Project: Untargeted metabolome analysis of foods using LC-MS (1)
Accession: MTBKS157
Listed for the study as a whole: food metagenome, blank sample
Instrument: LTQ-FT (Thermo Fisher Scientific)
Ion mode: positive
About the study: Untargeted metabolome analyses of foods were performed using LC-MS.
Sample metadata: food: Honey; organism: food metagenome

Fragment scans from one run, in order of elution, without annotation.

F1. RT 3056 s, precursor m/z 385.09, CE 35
259.147:58 264.723:47 276.894:242 294.920:621 306.888:94 318.944:61 324.953:789 337.107:57 340.139:43 348.910:343 366.994:999

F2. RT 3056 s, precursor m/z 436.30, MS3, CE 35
198.289:48 226.045:359 239.977:41 290.071:56 292.220:42 308.064:72 346.140:79 350.267:146 362.265:130 364.224:160 374.130:133 390.212:277 392.363:999 394.285:199 408.286:98 418.284:240

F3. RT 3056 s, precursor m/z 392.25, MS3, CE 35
265.908:702 287.437:456 308.312:265 346.459:182 374.426:999

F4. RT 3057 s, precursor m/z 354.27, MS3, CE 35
168.104:64 180.091:303 194.041:146 262.246:136 272.206:101 274.244:61 290.160:386 292.220:72 308.287:357 310.306:132 318.269:156 326.279:283 336.248:999

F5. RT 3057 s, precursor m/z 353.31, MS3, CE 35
129.880:66 168.196:47 180.053:280 194.011:116 196.080:58 236.263:41 262.152:145 278.341:142 290.207:366 292.145:44 294.421:43 307.409:109 308.231:249 309.379:92 310.280:98 318.208:193 325.334:124 326.157:105 335.649:226 336.317:999

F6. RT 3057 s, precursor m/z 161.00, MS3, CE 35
132.920:999

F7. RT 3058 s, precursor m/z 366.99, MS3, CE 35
259.041:82 318.899:143 337.110:227 348.462:210 349.302:999 356.524:58

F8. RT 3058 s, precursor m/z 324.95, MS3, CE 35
129.502:999 144.168:82 234.048:107 246.807:226 264.896:590 288.834:145 307.164:646

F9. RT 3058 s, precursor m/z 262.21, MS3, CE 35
162.241:94 189.169:135 190.183:999 217.212:836 218.076:88 234.117:62

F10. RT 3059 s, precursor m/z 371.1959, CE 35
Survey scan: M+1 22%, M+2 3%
298.327:108 325.217:78 353.426:112 354.212:999

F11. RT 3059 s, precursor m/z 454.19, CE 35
392.328:72 436.223:999 437.323:86

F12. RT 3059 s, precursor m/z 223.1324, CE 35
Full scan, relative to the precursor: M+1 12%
121.040:78 135.106:139 137.052:87 139.160:45 161.040:121 163.041:119 165.065:875 177.091:231 187.149:483 195.110:189 205.078:999

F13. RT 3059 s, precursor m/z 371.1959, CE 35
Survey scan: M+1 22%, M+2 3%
299.251:106 326.406:113 354.197:334 355.340:999

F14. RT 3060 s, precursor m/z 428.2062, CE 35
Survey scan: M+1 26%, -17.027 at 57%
393.166:999 410.267:73 411.064:553

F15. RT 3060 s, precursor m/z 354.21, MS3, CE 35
168.024:63 180.108:319 194.091:83 248.127:48 262.235:85 272.178:90 274.196:63 290.246:436 292.324:67 308.188:263 310.186:101 318.285:174 326.196:243 336.233:999

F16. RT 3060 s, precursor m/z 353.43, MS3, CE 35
167.967:42 180.090:236 194.112:97 262.251:71 272.174:95 278.312:94 290.276:340 292.341:45 307.468:61 308.246:290 310.259:144 318.223:142 325.546:59 326.322:154 336.193:999

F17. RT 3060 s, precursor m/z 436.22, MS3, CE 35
183.045:76 226.081:318 242.215:43 250.151:77 263.925:88 266.053:113 280.213:79 346.191:48 350.289:104 362.000:66 364.336:172 374.165:66 380.084:132 390.288:782 392.334:999 400.115:44 408.215:113 418.245:218

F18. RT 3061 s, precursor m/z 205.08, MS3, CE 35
94.995:53 120.928:416 134.988:109 149.054:99 159.090:159 162.051:81 162.955:110 177.058:999 187.097:361

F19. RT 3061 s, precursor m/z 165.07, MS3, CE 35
122.992:97 146.971:999

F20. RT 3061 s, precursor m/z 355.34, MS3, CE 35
180.143:90 181.131:224 184.144:45 263.145:82 273.254:93 275.039:59 291.183:427 293.257:52 309.242:268 311.339:133 319.266:221 327.260:180 337.266:999

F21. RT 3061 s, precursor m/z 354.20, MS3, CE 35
180.194:167 225.986:53 235.987:76 251.228:57 262.107:65 279.171:83 290.166:590 290.902:95 292.120:88 308.108:404 310.304:287 318.209:152 326.134:344 336.287:999 337.365:65

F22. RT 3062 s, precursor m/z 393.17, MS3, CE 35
183.217:47 239.241:95 293.041:87 295.168:93 303.437:54 309.273:137 311.332:45 315.416:67 328.640:50 335.163:56 339.311:293 351.491:88 357.342:632 362.931:90 375.166:999

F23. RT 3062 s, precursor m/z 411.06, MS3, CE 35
286.322:215 355.148:112 367.667:136 393.292:999

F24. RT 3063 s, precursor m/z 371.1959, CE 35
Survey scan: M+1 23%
298.242:131 325.293:74 353.382:122 354.312:999

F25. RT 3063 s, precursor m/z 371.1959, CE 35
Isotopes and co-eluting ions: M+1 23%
299.279:111 326.334:102 354.311:333 355.259:999

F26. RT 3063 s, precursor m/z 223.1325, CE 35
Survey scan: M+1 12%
94.996:67 135.008:152 147.027:67 161.139:112 164.971:795 177.057:244 187.102:412 195.154:206 205.037:999

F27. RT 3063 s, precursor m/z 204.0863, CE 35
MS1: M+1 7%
113.883:691 126.031:317 137.991:366 144.049:117 149.854:130 156.053:162 168.027:999 186.091:461

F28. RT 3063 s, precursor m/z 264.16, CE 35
203.946:71 206.119:176 210.882:74 222.222:410 223.154:53 228.238:167 234.258:65 236.169:89 240.116:143 246.150:999 247.036:489 255.262:247

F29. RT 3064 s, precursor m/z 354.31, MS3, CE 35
167.988:67 180.064:266 194.141:122 262.129:70 272.290:80 290.162:419 292.307:68 308.220:318 310.259:116 318.263:190 326.260:223 336.268:999

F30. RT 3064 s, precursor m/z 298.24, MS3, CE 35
118.129:42 129.920:47 144.110:210 148.907:84 168.034:161 184.168:307 210.064:77 252.330:313 262.278:107 280.264:999

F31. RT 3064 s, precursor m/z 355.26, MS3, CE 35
168.046:49 180.090:205 181.124:261 195.021:94 197.049:58 225.191:76 263.204:192 265.360:40 273.293:87 274.091:44 281.296:64 290.204:134 291.258:698 293.161:84 295.264:61 309.247:437 311.313:161 319.257:93 326.166:47 327.352:365 337.275:999

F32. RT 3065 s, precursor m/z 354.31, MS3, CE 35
180.135:233 181.197:144 194.326:52 195.100:100 221.109:87 248.309:64 251.169:134 262.303:94 263.021:101 273.086:79 274.094:58 279.226:185 290.201:204 291.234:274 294.738:48 308.135:353 309.350:324 310.230:54 311.374:49 318.045:95 319.133:96 326.298:164 327.294:241 336.252:999 337.154:967

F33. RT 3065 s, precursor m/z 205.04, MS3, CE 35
120.950:510 135.140:159 148.974:194 159.086:269 161.049:41 163.029:161 177.134:999 187.119:499

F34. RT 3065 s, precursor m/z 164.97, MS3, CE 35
122.931:99 146.964:999

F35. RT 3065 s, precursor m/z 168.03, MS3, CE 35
93.960:86 95.869:132 98.872:102 109.965:999 123.838:115 125.979:381 138.081:549 140.059:110 149.992:895

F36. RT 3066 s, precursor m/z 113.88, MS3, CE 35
96.017:999

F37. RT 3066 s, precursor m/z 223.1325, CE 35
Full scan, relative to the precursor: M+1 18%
95.047:41 135.035:82 147.013:78 161.188:141 163.119:82 165.086:764 177.094:151 181.110:65 187.138:344 195.013:172 205.031:999

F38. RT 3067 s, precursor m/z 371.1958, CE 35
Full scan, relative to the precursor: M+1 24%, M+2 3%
298.303:46 299.210:113 326.300:79 354.215:401 355.229:999

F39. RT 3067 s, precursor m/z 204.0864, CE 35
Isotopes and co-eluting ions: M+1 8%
95.893:115 113.950:545 126.019:246 137.988:262 143.990:112 150.002:87 156.022:217 167.996:999 186.041:338

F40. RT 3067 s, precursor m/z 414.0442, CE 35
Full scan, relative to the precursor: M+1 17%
183.092:45 209.033:44 224.024:61 243.239:60 300.329:82 301.270:116 309.325:163 315.087:52 324.217:999 326.297:178 337.844:149 351.933:89 357.393:84 362.425:80 367.373:59 368.323:117 377.264:119 378.943:87 385.747:53 393.156:47 395.481:442 396.436:635 397.163:92

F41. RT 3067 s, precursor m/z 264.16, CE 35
120.890:64 123.096:44 154.038:82 166.212:59 203.820:81 207.074:87 218.031:344 219.277:45 220.061:101 222.104:56 223.140:169 228.180:235 229.031:165 246.126:999 247.028:167 255.259:187

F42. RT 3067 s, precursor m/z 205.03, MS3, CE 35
83.034:71 107.033:86 121.065:548 134.965:136 139.058:54 145.065:57 148.993:49 159.043:198 161.035:65 163.142:310 177.047:999 187.146:324

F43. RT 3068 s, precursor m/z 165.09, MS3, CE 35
122.987:99 146.980:999

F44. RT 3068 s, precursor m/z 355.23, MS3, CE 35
180.028:140 181.127:142 195.107:53 197.134:44 263.119:117 273.367:55 290.291:44 291.268:471 293.168:69 309.265:210 311.307:153 319.346:169 327.206:331 337.298:999

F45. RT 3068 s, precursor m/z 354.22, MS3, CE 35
179.961:214 194.058:83 248.171:45 262.217:89 272.236:50 274.200:48 279.234:96 290.197:414 292.277:57 308.159:385 310.255:151 318.245:179 326.278:340 336.234:999 337.398:81

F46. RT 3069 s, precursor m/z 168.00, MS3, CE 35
69.534:42 93.878:79 98.192:69 99.865:58 110.048:889 121.952:308 125.353:119 126.167:293 127.014:218 138.104:578 150.116:999

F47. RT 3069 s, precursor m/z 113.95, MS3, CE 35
95.905:999

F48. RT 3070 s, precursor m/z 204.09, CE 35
95.926:178 113.961:559 125.946:206 137.878:288 144.021:132 150.072:63 156.003:168 167.897:999 186.085:277

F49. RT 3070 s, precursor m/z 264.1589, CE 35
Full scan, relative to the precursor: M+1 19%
95.094:65 129.008:60 132.933:64 136.940:139 144.162:43 160.085:47 166.110:60 217.181:73 218.124:122 228.990:86 243.074:80 246.175:999 247.004:178 248.227:47

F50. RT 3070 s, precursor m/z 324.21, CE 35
268.171:999

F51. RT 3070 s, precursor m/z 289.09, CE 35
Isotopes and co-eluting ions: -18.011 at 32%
127.002:476 145.034:43 199.181:105 219.174:43 227.246:64 229.116:54 241.184:48 243.247:80 246.873:57 248.113:86 253.052:379 261.047:43 271.046:999 280.235:189
